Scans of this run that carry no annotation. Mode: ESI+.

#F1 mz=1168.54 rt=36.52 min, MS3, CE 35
strong (>30%): 965.6232
medium (5-30%): 751.5851 947.6458
weak (<5%): 755.3564 734.3955 954.3738

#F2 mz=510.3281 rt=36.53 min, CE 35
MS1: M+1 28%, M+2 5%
strong (>30%): 213.1634
medium (5-30%): 312.1395
weak (<5%): 395.3276

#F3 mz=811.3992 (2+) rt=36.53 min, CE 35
strong (>30%): 965.5564 1168.5457 1330.7919 801.7315 730.1366
medium (5-30%): 665.7123 558.1276 584.8531 274.1947 656.9070 730.7855 657.6053 687.7480 1131.9545

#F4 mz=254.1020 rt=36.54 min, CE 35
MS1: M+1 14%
strong (>30%): 208.0439 235.9173
weak (<5%): 182.1432

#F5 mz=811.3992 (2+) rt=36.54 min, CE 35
strong (>30%): 965.7236 1168.6631 1330.6827 730.2652
medium (5-30%): 657.2403 584.7798 665.8026 495.2832 292.0055 721.3208 274.0622 575.9757
weak (<5%): 1407.5515 947.6567

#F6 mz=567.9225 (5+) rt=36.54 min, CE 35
strong (>30%): 676.3342 500.7625 677.1304 810.6161 1973.0341 405.7861 1992.7859 507.5652
medium (5-30%): 668.3166 550.4164 667.3978 406.4832 1982.1801 811.5872

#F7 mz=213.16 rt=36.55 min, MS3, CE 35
strong (>30%): 116.0014
medium (5-30%): 69.9703

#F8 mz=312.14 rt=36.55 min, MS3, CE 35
strong (>30%): 197.0226 213.1469
medium (5-30%): 168.9299
weak (<5%): 115.9915

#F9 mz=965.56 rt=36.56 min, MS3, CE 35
strong (>30%): 287.7634

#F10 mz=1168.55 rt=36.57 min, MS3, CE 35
strong (>30%): 965.5917 1124.6509 733.2875 751.2598
medium (5-30%): 418.4240 731.2408

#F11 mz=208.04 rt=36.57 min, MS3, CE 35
strong (>30%): 135.9518

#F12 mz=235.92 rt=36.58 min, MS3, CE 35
strong (>30%): 208.0187
medium (5-30%): 163.9119

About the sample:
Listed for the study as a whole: food metagenome, blank sample
MS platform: LTQ-FT (Thermo Fisher Scientific)
Run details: organism: food metagenome; food: Cheese (Parmesan)
Project: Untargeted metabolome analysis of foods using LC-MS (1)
